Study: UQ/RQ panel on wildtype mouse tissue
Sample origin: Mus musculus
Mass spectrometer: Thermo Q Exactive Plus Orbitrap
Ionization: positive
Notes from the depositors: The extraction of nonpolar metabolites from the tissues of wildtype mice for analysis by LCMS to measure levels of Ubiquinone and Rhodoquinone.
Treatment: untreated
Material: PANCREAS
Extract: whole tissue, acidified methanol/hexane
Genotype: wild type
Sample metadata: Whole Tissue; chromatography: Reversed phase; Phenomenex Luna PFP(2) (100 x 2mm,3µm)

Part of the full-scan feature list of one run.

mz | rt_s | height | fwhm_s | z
866.474 | 657 | 3.2e4 | 3 | -
802.466 | 657 | 1.9e4 | 2 | -
880.471 | 657 | 1.7e4 | 1 | -
873.477 | 657 | 1.8e4 | 3 | -
823.442 | 657 | 3.0e4 | 1 | -
815.668 | 657 | 2.7e4 | 6 | -
907.533 | 657 | 2.2e4 | 3 | -
878.574 | 657 | 1.9e4 | 1 | -
907.543 | 657 | 1.8e4 | 2 | -
816.432 | 658 | 2.0e4 | 10 | -
826.473 | 658 | 1.9e4 | 3 | -
797.577 | 658 | 2.7e4 | 1 | -
894.471 | 658 | 2.5e4 | 5 | -
778.437 | 658 | 2.0e4 | 2 | -
890.488 | 658 | 2.1e4 | 2 | -
842.454 | 658 | 1.9e4 | 2 | -
825.459 | 658 | 3.7e4 | 13 | -
818.434 | 658 | 1.9e4 | 8 | -
795.553 | 658 | 1.8e4 | 2 | -
819.450 | 658 | 2.0e4 | 18 | -
857.491 | 658 | 1.7e4 | 1 | -
801.456 | 658 | 1.7e4 | 1 | -
862.503 | 658 | 5.1e4 | 8 | -
945.485 | 658 | 2.8e4 | 4 | -
820.449 | 658 | 2.1e4 | 3 | -
842.462 | 658 | 1.9e4 | 2 | -
841.435 | 658 | 1.6e4 | 1 | -
786.483 | 658 | 1.6e4 | 1 | -
892.462 | 658 | 3.6e4 | 6 | -
844.466 | 658 | 2.1e4 | 3 | -
886.532 | 659 | 5.2e4 | 2 | -
796.583 | 659 | 4.3e4 | 2 | -
724.797 | 659 | 3.1e4 | 2 | -
787.623 | 659 | 2.3e4 | 1 | -
872.476 | 659 | 1.9e4 | 2 | -
833.454 | 659 | 1.8e4 | 8 | -
939.470 | 659 | 1.6e4 | 2 | -
943.480 | 659 | 4.5e4 | 7 | -
848.444 | 659 | 4.2e4 | 8 | -
623.503 | 659 | 3.3e4 | 17 | -
820.435 | 659 | 2.3e4 | 2 | -
856.481 | 659 | 2.3e4 | 7 | -
786.020 | 659 | 1.7e4 | 1 | -
840.440 | 659 | 1.6e4 | 15 | -
910.553 | 659 | 3.7e4 | 21 | -
846.459 | 659 | 3.6e4 | 10 | -
852.457 | 659 | 3.4e4 | 3 | 1
817.435 | 659 | 2.2e4 | 8 | -
799.031 | 659 | 1.9e4 | 8 | -
915.457 | 659 | 1.6e4 | 5 | -
800.460 | 659 | 3.1e4 | 9 | -
942.478 | 659 | 2.8e4 | 19 | -
827.462 | 659 | 2.1e4 | 4 | -
802.479 | 659 | 2.1e4 | 3 | -
850.451 | 659 | 4.6e4 | 8 | -
833.606 | 659 | 2.8e4 | 1 | -
849.463 | 660 | 2.7e4 | 17 | -
842.445 | 660 | 1.7e4 | 1 | -
847.472 | 660 | 2.7e4 | 9 | -
795.561 | 660 | 1.9e4 | 3 | -
831.567 | 660 | 1.8e4 | 2 | -
832.458 | 660 | 2.7e4 | 15 | -
808.472 | 660 | 4.1e4 | 2 | -
874.458 | 660 | 4.0e4 | 12 | -
787.628 | 660 | 2.4e4 | 1 | -
708.510 | 660 | 2.1e4 | 3 | -
807.467 | 660 | 2.1e4 | 2 | -
857.497 | 660 | 1.8e4 | 4 | -
911.542 | 660 | 2.5e4 | 10 | -
893.468 | 660 | 3.1e4 | 3 | -
894.455 | 660 | 2.7e4 | 1 | -
834.465 | 660 | 1.9e4 | 3 | -
841.442 | 660 | 1.6e4 | 3 | -
875.460 | 661 | 3.5e4 | 7 | -
846.464 | 661 | 2.8e4 | 1 | -
867.508 | 661 | 2.2e4 | 1 | -
820.566 | 661 | 2.1e4 | 9 | -
868.476 | 661 | 1.9e4 | 9 | -
886.516 | 661 | 5.1e4 | 1 | -
894.475 | 661 | 2.5e4 | 6 | -
772.530 | 661 | 5.3e4 | 10 | -
848.448 | 661 | 4.1e4 | 1 | -
870.466 | 661 | 1.9e4 | 2 | -
835.604 | 661 | 2.0e4 | 4 | -
845.467 | 661 | 1.9e4 | 6 | -
944.481 | 661 | 3.5e4 | 7 | -
853.467 | 661 | 1.9e4 | 5 | -
814.504 | 661 | 3.0e4 | 2 | -
797.580 | 661 | 2.6e4 | 2 | -
866.512 | 662 | 3.7e4 | 2 | -
881.499 | 662 | 2.6e4 | 6 | -
623.509 | 662 | 2.6e4 | 2 | -
842.662 | 662 | 2.4e4 | 2 | -
854.479 | 662 | 1.9e4 | 1 | -
826.475 | 662 | 1.8e4 | 1 | -
892.473 | 662 | 2.9e4 | 1 | -
787.611 | 662 | 2.7e4 | 1 | -
878.577 | 662 | 2.2e4 | 5 | -
799.462 | 662 | 2.3e4 | 2 | -
890.458 | 662 | 1.8e4 | 3 | -
898.503 | 662 | 1.6e4 | 4 | -
795.562 | 662 | 2.4e4 | 4 | -
731.603 | 662 | 1.7e4 | 1 | -
911.548 | 662 | 2.4e4 | 1 | -
814.668 | 662 | 5.1e4 | 4 | -
848.444 | 662 | 3.4e4 | 3 | -
797.560 | 662 | 3.0e4 | 5 | -
802.472 | 662 | 1.9e4 | 1 | -
790.023 | 662 | 1.8e4 | 3 | -
875.465 | 663 | 3.2e4 | 3 | -
817.435 | 663 | 1.7e4 | 6 | -
829.539 | 663 | 2.2e4 | 6 | -
844.473 | 663 | 1.7e4 | 2 | -
851.459 | 663 | 3.5e4 | 29 | -
820.576 | 663 | 2.1e4 | 2 | -
940.507 | 663 | 1.6e4 | 2 | -
878.594 | 664 | 2.8e4 | 2 | -
842.664 | 664 | 2.0e4 | 1 | -
881.508 | 664 | 2.3e4 | 3 | -
835.606 | 664 | 1.6e4 | 2 | -
893.479 | 664 | 1.9e4 | 3 | -
897.482 | 664 | 1.8e4 | 6 | -
787.489 | 664 | 1.7e4 | 2 | -
797.571 | 664 | 2.8e4 | 3 | -
787.627 | 664 | 2.5e4 | 3 | -
863.543 | 664 | 1.9e4 | 5 | -
686.204 | 664 | 1.5e4 | 13 | -
799.463 | 664 | 1.9e4 | 2 | -
939.475 | 664 | 1.6e4 | 4 | -
786.029 | 665 | 1.9e4 | 3 | -
731.600 | 665 | 1.8e4 | 3 | -
907.540 | 665 | 2.0e4 | 4 | -
828.553 | 665 | 3.5e4 | 5 | -
814.506 | 665 | 2.7e4 | 2 | -
763.502 | 665 | 2.4e4 | 3 | -
839.540 | 665 | 3.6e4 | 6 | -
843.516 | 665 | 2.7e4 | 3 | -
846.474 | 665 | 1.9e4 | 2 | -
782.330 | 665 | 3.1e4 | 19 | -
848.471 | 665 | 2.9e4 | 1 | -
831.575 | 665 | 2.8e4 | 2 | -
852.490 | 665 | 2.0e4 | 4 | -
759.278 | 665 | 1.6e4 | 2 | -
815.664 | 665 | 2.9e4 | 3 | -
719.431 | 665 | 2.4e4 | 13 | -
796.573 | 666 | 5.3e4 | 3 | -
822.447 | 666 | 1.9e4 | 5 | -
800.465 | 666 | 2.1e4 | 2 | -
868.496 | 666 | 1.6e4 | 3 | -
874.464 | 666 | 3.7e4 | 5 | -
820.562 | 666 | 2.2e4 | 1 | -
923.500 | 666 | 1.9e4 | 11 | -
801.539 | 666 | 1.9e4 | 6 | -
880.481 | 666 | 1.6e4 | 5 | -
814.533 | 666 | 3.2e4 | 4 | -
779.547 | 666 | 2.1e4 | 2 | -
820.576 | 666 | 2.0e4 | 1 | -
829.537 | 666 | 2.0e4 | 3 | -
881.498 | 666 | 1.9e4 | 2 | -
839.537 | 666 | 3.7e4 | 3 | -
848.447 | 666 | 3.5e4 | 4 | -
795.564 | 666 | 2.4e4 | 2 | -
786.022 | 666 | 2.4e4 | 4 | -
826.468 | 667 | 3.2e4 | 4 | -
736.531 | 667 | 2.9e4 | 7 | -
856.478 | 667 | 2.7e4 | 11 | -
908.517 | 667 | 1.9e4 | 1 | -
876.574 | 667 | 3.8e4 | 9 | -
878.591 | 667 | 2.9e4 | 9 | -
778.438 | 667 | 2.3e4 | 2 | -
852.501 | 667 | 1.6e4 | 2 | -
899.501 | 667 | 1.9e4 | 15 | -
769.016 | 667 | 1.7e4 | 9 | -
891.480 | 667 | 1.6e4 | 1 | -
815.673 | 667 | 2.9e4 | 6 | -
774.021 | 667 | 1.8e4 | 11 | -
802.040 | 667 | 1.7e4 | 8 | -
842.527 | 668 | 5.0e4 | 7 | -
874.472 | 668 | 3.7e4 | 9 | -
826.472 | 668 | 3.7e4 | 2 | -
795.554 | 668 | 2.5e4 | 5 | -
842.664 | 668 | 2.4e4 | 4 | -
881.507 | 668 | 1.8e4 | 3 | -
867.520 | 669 | 3.4e4 | 23 | -
787.621 | 669 | 2.8e4 | 1 | -
778.442 | 669 | 2.7e4 | 18 | -
911.540 | 669 | 2.2e4 | 9 | -
868.500 | 669 | 1.6e4 | 5 | -
940.510 | 669 | 1.8e4 | 7 | -
834.481 | 669 | 2.8e4 | 17 | -
770.023 | 669 | 1.6e4 | 6 | -
773.021 | 669 | 2.4e4 | 9 | -
828.543 | 669 | 3.9e4 | 6 | 1
925.514 | 669 | 3.3e4 | 25 | 1
821.553 | 669 | 1.6e4 | 1 | -
891.474 | 670 | 1.7e4 | 5 | -
794.033 | 670 | 1.6e4 | 2 | -
758.799 | 670 | 2.4e4 | 13 | -
827.494 | 670 | 1.7e4 | 1 | -
779.551 | 670 | 1.9e4 | 1 | -
